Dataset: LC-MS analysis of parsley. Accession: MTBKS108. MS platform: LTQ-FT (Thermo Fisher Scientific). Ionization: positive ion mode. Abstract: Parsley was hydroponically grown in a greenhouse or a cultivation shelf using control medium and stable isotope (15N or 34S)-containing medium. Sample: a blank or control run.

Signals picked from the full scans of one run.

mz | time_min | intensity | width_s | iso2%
691.1312 | 77.78 | 1.2e4 | 19 | -
368.6093 | 77.78 | 4.3e3 | 38 | -
383.2582 | 77.78 | 4.1e3 | 51 | -
614.3428 | 77.82 | 1.5e4 | 21 | -
552.9089 | 77.82 | 1.4e4 | 30 | -
502.6452 | 77.82 | 9.6e3 | 19 | -
1382.2149 | 77.82 | 6.5e3 | 30 | -
394.9384 | 77.82 | 6.4e3 | 28 | -
1105.7828 | 77.82 | 6.2e3 | 26 | -
614.3194 | 77.92 | 1.5e4 | 15 | -
324.2069 | 77.96 | 1.0e4 | 53 | -
1105.7387 | 77.96 | 5.9e3 | 15 | -
552.8826 | 78.00 | 1.2e4 | 13 | -
394.9187 | 78.00 | 4.7e3 | 15 | -
691.0938 | 78.03 | 1.1e4 | 23 | -
512.2724 | 78.03 | 6.3e3 | 17 | -
342.2538 | 78.03 | 6.1e3 | 53 | -
325.2555 | 78.03 | 5.4e3 | 62 | -
614.3320 | 78.10 | 1.4e4 | 10 | -
502.6372 | 78.10 | 8.7e3 | 15 | -
425.3108 | 78.10 | 5.5e3 | 34 | -
614.3565 | 78.10 | 4.1e3 | 6 | -
691.1217 | 78.14 | 1.2e4 | 42 | -
552.8977 | 78.14 | 1.2e4 | 10 | -
789.8481 | 78.14 | 7.5e3 | 15 | -
921.4822 | 78.14 | 5.2e3 | 8 | -
324.2069 | 78.17 | 9.0e3 | 30 | -
359.2612 | 78.17 | 5.7e3 | 10 | -
614.2960 | 78.20 | 1.0e4 | 13 | -
552.8753 | 78.20 | 8.5e3 | 15 | -
691.0800 | 78.20 | 6.9e3 | 15 | -
552.8879 | 78.24 | 1.3e4 | 17 | -
691.1043 | 78.24 | 1.3e4 | 28 | -
502.6256 | 78.24 | 8.9e3 | 27 | -
394.9231 | 78.24 | 5.3e3 | 42 | -
198.1851 | 78.28 | 5.0e3 | 53 | -
328.2746 | 78.28 | 4.9e3 | 93 | -
614.3476 | 78.35 | 1.0e4 | 11 | -
552.9148 | 78.35 | 1.0e4 | 9 | -
691.1387 | 78.35 | 7.4e3 | 13 | -
502.6473 | 78.35 | 6.9e3 | 11 | -
359.2609 | 78.35 | 6.8e3 | 81 | -
254.0892 | 78.38 | 5.4e3 | 38 | -
460.7521 | 78.38 | 5.3e3 | 28 | -
471.2456 | 78.38 | 4.0e3 | 30 | -
343.2661 | 78.49 | 1.3e4 | 17 | -
413.4099 | 78.49 | 7.6e3 | 19 | -
614.3180 | 78.52 | 1.6e4 | 17 | -
691.1041 | 78.52 | 1.3e4 | 13 | -
614.3544 | 78.59 | 1.3e4 | 11 | -
552.9197 | 78.59 | 1.1e4 | 11 | -
502.6530 | 78.59 | 6.4e3 | 17 | -
1348.9182 | 78.59 | 5.7e3 | 64 | -
342.2533 | 78.59 | 4.6e3 | 19 | -
394.9394 | 78.63 | 5.0e3 | 34 | -
328.2746 | 78.63 | 4.7e3 | 17 | -
376.2874 | 78.63 | 4.2e3 | 77 | -
345.2818 | 78.66 | 4.1e3 | 30 | -
368.6027 | 78.66 | 3.9e3 | 19 | -
614.3465 | 78.70 | 1.5e4 | 11 | -
552.9138 | 78.70 | 1.2e4 | 13 | -
502.6482 | 78.70 | 8.7e3 | 28 | -
789.8677 | 78.70 | 7.7e3 | 9 | -
343.2660 | 78.74 | 1.2e4 | 13 | -
691.1277 | 78.74 | 1.2e4 | 21 | -
324.2069 | 78.77 | 1.0e4 | 22 | -
460.7528 | 78.77 | 4.6e3 | 37 | -
614.3358 | 78.81 | 1.5e4 | 19 | -
552.9031 | 78.81 | 1.3e4 | 17 | -
502.6405 | 78.81 | 8.7e3 | 21 | -
789.8520 | 78.81 | 7.8e3 | 21 | -
1105.7699 | 78.81 | 6.1e3 | 26 | -
394.9324 | 78.81 | 6.1e3 | 26 | -
425.3131 | 78.81 | 4.7e3 | 21 | -
198.1849 | 78.81 | 4.4e3 | 41 | -
368.6072 | 78.81 | 4.3e3 | 17 | -
691.1417 | 78.88 | 7.9e3 | 13 | -
789.8719 | 78.88 | 6.0e3 | 6 | -
614.3641 | 78.92 | 1.6e4 | 6 | -
552.9285 | 78.92 | 1.3e4 | 13 | -
502.6639 | 78.92 | 8.6e3 | 11 | -
502.6225 | 78.95 | 7.2e3 | 22 | -
394.9144 | 79.03 | 4.8e3 | 43 | -
614.3284 | 79.07 | 1.3e4 | 18 | -
691.1148 | 79.07 | 1.1e4 | 22 | -
921.4760 | 79.07 | 5.1e3 | 11 | -
325.2554 | 79.07 | 4.9e3 | 9 | -
328.2743 | 79.07 | 4.9e3 | 71 | -
425.3064 | 79.07 | 4.0e3 | 18 | -
614.3007 | 79.18 | 1.0e4 | 24 | -
552.8891 | 79.21 | 1.5e4 | 22 | -
324.2069 | 79.21 | 9.0e3 | 15 | -
394.9231 | 79.21 | 6.2e3 | 35 | -
614.2903 | 79.25 | 1.4e4 | 21 | -
552.8632 | 79.25 | 1.2e4 | 15 | -
614.2721 | 79.25 | 4.8e3 | 11 | -
614.3092 | 79.28 | 1.5e4 | 41 | -
552.8809 | 79.28 | 1.4e4 | 23 | -
691.0790 | 79.28 | 1.1e4 | 17 | -
502.6126 | 79.28 | 5.9e3 | 21 | -
1105.7330 | 79.28 | 5.7e3 | 17 | -
359.2609 | 79.32 | 8.1e3 | 94 | -
789.8004 | 79.32 | 7.6e3 | 33 | -
1382.1070 | 79.32 | 6.7e3 | 17 | -
842.4742 | 79.32 | 6.0e3 | 23 | -
1105.7035 | 79.32 | 5.8e3 | 17 | -
460.7239 | 79.32 | 3.9e3 | 30 | -
552.9064 | 79.35 | 1.0e4 | 17 | -
324.2068 | 79.39 | 9.8e3 | 34 | -
323.2399 | 79.39 | 4.6e3 | 39 | -
460.7399 | 79.39 | 3.9e3 | 11 | -
502.6047 | 79.42 | 8.0e3 | 19 | -
325.2555 | 79.42 | 5.5e3 | 38 | -
394.9071 | 79.42 | 4.3e3 | 23 | -
345.2819 | 79.42 | 4.0e3 | 45 | -
691.0892 | 79.49 | 1.2e4 | 21 | -
198.1852 | 79.53 | 4.6e3 | 125 | -
614.3341 | 79.56 | 1.4e4 | 8 | -
502.6354 | 79.56 | 8.2e3 | 23 | -
921.4853 | 79.56 | 5.4e3 | 19 | -
425.3030 | 79.64 | 4.4e3 | 34 | -
614.3248 | 79.67 | 1.6e4 | 19 | -
614.3472 | 79.67 | 5.2e3 | 21 | -
921.4730 | 79.67 | 5.1e3 | 11 | -
368.6024 | 79.71 | 4.5e3 | 23 | -
798.4474 | 79.74 | 4.5e3 | 21 | -
614.3043 | 79.78 | 1.5e4 | 12 | -
552.8778 | 79.78 | 1.4e4 | 23 | -
691.0881 | 79.78 | 1.3e4 | 6 | -
502.6153 | 79.78 | 9.3e3 | 10 | -
394.9120 | 79.78 | 5.4e3 | 10 | -
325.2555 | 79.78 | 5.4e3 | 32 | -
502.6197 | 79.81 | 9.4e3 | 29 | -
287.0464 | 79.81 | 4.1e3 | 17 | -
691.1026 | 79.84 | 1.4e4 | 29 | -
512.2725 | 79.84 | 7.3e3 | 55 | -
460.7367 | 79.84 | 5.4e3 | 34 | -
425.2940 | 79.84 | 4.8e3 | 21 | -
343.2662 | 79.88 | 1.5e4 | 65 | -
1105.7383 | 79.88 | 7.0e3 | 36 | -
460.7424 | 79.88 | 6.0e3 | 32 | -
425.2969 | 79.88 | 4.9e3 | 36 | -
287.0467 | 79.88 | 4.9e3 | 8 | -
324.2068 | 79.91 | 9.6e3 | 11 | -
502.6317 | 79.91 | 7.5e3 | 17 | -
342.2538 | 79.91 | 6.4e3 | 51 | -
552.9016 | 79.95 | 9.9e3 | 21 | -
502.6395 | 79.95 | 6.7e3 | 48 | -
345.2817 | 79.95 | 4.1e3 | 21 | -
328.2746 | 79.98 | 5.4e3 | 86 | -
344.2694 | 79.98 | 3.9e3 | 23 | -
614.3325 | 80.06 | 1.1e4 | 17 | -
383.2585 | 80.06 | 5.9e3 | 40 | -
374.3625 | 80.09 | 6.9e3 | 11 | -
254.0893 | 80.09 | 4.3e3 | 17 | -
921.4566 | 80.13 | 6.4e3 | 42 | -
368.5944 | 80.13 | 5.8e3 | 61 | -
394.9183 | 80.13 | 5.7e3 | 36 | -
368.5898 | 80.13 | 4.1e3 | 55 | -
314.3416 | 80.16 | 1.5e4 | 19 | -
614.3065 | 80.16 | 1.3e4 | 19 | -
691.0930 | 80.16 | 1.2e4 | 15 | -
324.2068 | 80.20 | 1.0e4 | 48 | -
325.2554 | 80.23 | 5.1e3 | 19 | -
1382.1545 | 80.27 | 8.6e3 | 63 | -
512.2725 | 80.27 | 6.7e3 | 57 | -
754.4219 | 80.27 | 5.4e3 | 19 | -
552.8958 | 80.30 | 1.6e4 | 38 | -
691.1159 | 80.30 | 1.4e4 | 15 | -
789.8421 | 80.30 | 8.5e3 | 29 | -
394.9302 | 80.30 | 7.5e3 | 23 | -
1382.1797 | 80.30 | 7.4e3 | 29 | -
1105.7603 | 80.30 | 6.8e3 | 89 | -
921.4767 | 80.30 | 6.0e3 | 46 | -
368.6021 | 80.30 | 5.5e3 | 29 | -
425.3082 | 80.30 | 4.8e3 | 38 | -
502.6218 | 80.37 | 9.1e3 | 11 | -
325.2556 | 80.41 | 6.1e3 | 46 | -
614.2975 | 80.41 | 5.0e3 | 17 | -
502.6337 | 80.44 | 9.6e3 | 36 | -
359.2609 | 80.48 | 7.4e3 | 31 | -
552.9098 | 80.51 | 9.9e3 | 17 | -
691.1303 | 80.51 | 9.5e3 | 17 | -
614.3358 | 80.51 | 7.6e3 | 23 | -
502.6495 | 80.51 | 5.7e3 | 15 | -
1105.7944 | 80.51 | 4.2e3 | 17 | -
614.3044 | 80.58 | 1.2e4 | 13 | -
323.2399 | 80.58 | 4.5e3 | 34 | -
552.9025 | 80.62 | 7.5e3 | 21 | -
342.2535 | 80.69 | 6.7e3 | 27 | -
604.3689 | 80.69 | 4.7e3 | 25 | -
552.8861 | 80.72 | 1.6e4 | 23 | -
502.6252 | 80.72 | 1.1e4 | 27 | -
789.8276 | 80.72 | 8.6e3 | 23 | -
460.7411 | 80.72 | 5.5e3 | 49 | -
382.2460 | 80.72 | 4.1e3 | 53 | -
394.9211 | 80.76 | 7.1e3 | 51 | -
368.5948 | 80.76 | 5.7e3 | 27 | -
271.1878 | 80.76 | 4.3e3 | 19 | -
376.2876 | 80.76 | 4.0e3 | 49 | -
